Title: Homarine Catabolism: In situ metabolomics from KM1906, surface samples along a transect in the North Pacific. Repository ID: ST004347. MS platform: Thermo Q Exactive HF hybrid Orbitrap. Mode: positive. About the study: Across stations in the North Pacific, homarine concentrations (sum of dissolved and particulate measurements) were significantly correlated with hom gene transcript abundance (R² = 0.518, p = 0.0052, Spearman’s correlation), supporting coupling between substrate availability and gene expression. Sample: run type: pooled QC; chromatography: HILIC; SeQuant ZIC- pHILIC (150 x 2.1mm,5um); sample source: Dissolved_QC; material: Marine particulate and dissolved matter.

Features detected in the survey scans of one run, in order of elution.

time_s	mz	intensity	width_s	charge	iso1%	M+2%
596	123.056	4.9e4	25	-	-	-
596	100.040	4.1e4	21	-	-	-
596	178.108	4.0e4	28	-	-	-
596	86.097	3.3e4	9	-	-	-
596	228.123	2.2e4	22	-	-	-
596	106.066	1.9e4	11	-	-	-
596	239.128	1.9e4	96	-	-	-
596	278.995	1.9e4	25	-	-	-
596	319.001	1.9e4	8	-	-	-
596	98.061	1.8e4	15	-	-	-
596	207.028	1.7e4	12	-	-	-
596	113.060	1.7e4	14	-	-	-
597	120.056	5.3e4	17	-	-	-
597	109.102	2.5e4	122	-	-	-
597	193.050	1.9e4	16	-	-	-
597	342.108	1.9e4	6	-	-	-
597	88.022	1.9e4	17	-	-	-
597	70.041	1.8e4	20	-	-	-
597	208.181	1.8e4	19	-	-	-
597	246.243	1.7e4	14	-	-	-
598	479.865	2.1e4	13	-	-	-
598	167.107	1.7e4	17	-	-	-
598	162.907	1.7e4	15	-	-	-
599	137.082	2.4e4	35	-	-	-
599	148.112	2.3e4	29	-	-	-
599	232.912	2.1e4	11	-	-	-
599	170.154	1.9e4	65	-	-	-
600	171.068	6.0e4	17	-	-	-
600	400.974	2.6e4	16	-	-	-
600	360.852	2.2e4	16	-	-	-
600	102.055	2.0e4	20	-	-	-
600	188.036	1.9e4	8	-	-	-
600	469.115	1.8e4	11	-	-	-
600	213.078	1.7e4	10	-	-	-
601	213.036	8.6e4	15	-	-	-
601	196.061	3.3e4	11	-	-	-
601	224.113	2.4e4	27	-	-	-
601	244.061	2.3e4	28	-	-	-
601	73.066	2.3e4	34	-	-	-
601	192.058	2.3e4	17	-	-	-
601	188.092	2.3e4	13	-	-	-
601	552.872	2.1e4	10	-	-	-
601	125.035	1.9e4	9	-	-	-
601	375.888	1.7e4	13	-	-	-
602	143.045	9.2e4	14	-	-	-
602	260.151	7.7e4	37	-	-	-
602	188.027	2.8e4	61	-	-	-
602	182.045	2.7e4	17	-	-	-
602	360.324	2.3e4	31	-	-	-
602	318.939	2.1e4	28	-	-	-
602	149.117	2.0e4	13	-	-	-
602	116.002	1.9e4	17	-	-	-
602	304.248	1.7e4	8	-	-	-
603	124.040	2.7e4	32	-	-	-
603	143.082	2.5e4	6	-	-	-
603	193.095	2.4e4	144	-	-	-
603	357.099	2.2e4	32	-	-	-
603	289.176	1.8e4	33	-	-	-
603	111.081	1.8e4	11	-	-	-
604	60.058	4.2e4	5	-	-	-
604	181.011	2.6e4	15	-	-	-
604	165.058	2.4e4	14	-	-	-
604	232.114	1.7e4	29	-	-	-
604	243.207	2.4e4	31	-	-	-
605	212.033	3.8e4	66	-	-	-
605	239.026	3.5e4	15	-	-	-
605	257.037	2.6e4	17	-	-	-
605	142.996	2.6e4	42	-	-	-
605	193.134	2.4e4	38	-	-	-
606	140.107	2.6e4	39	-	-	-
607	91.051	3.0e4	37	-	-	-
607	198.149	2.6e4	11	-	-	-
607	135.067	1.8e4	23	-	-	-
608	60.058	3.7e4	8	-	-	-
608	172.097	2.7e4	38	-	-	-
608	174.113	2.2e4	79	-	-	-
608	174.131	1.9e4	6	-	-	-
608	146.093	1.8e4	36	-	-	-
609	116.127	2.1e4	18	-	-	-
609	358.877	1.9e4	18	-	-	-
609	425.267	1.9e4	5	-	-	-
610	205.069	8.7e4	19	-	-	-
610	277.099	2.4e4	36	-	-	-
610	105.068	2.4e4	15	-	-	-
611	154.050	7.1e4	13	-	-	-
611	366.373	2.3e4	39	-	-	-
611	108.045	1.8e4	16	-	-	-
611	381.956	1.7e4	10	-	-	-
612	360.988	2.2e4	20	-	-	-
612	257.267	2.1e4	13	-	-	-
612	259.170	2.0e4	6	-	-	-
612	304.248	1.8e4	21	-	-	-
613	384.403	4.0e4	40	-	-	-
613	147.077	3.9e4	12	-	-	-
613	297.974	3.1e4	16	-	-	-
613	67.042	3.0e4	41	-	-	-
613	284.295	2.4e4	124	-	-	-
613	136.039	2.0e4	13	-	-	-
613	174.994	1.9e4	32	-	-	-
613	158.118	1.7e4	22	-	-	-
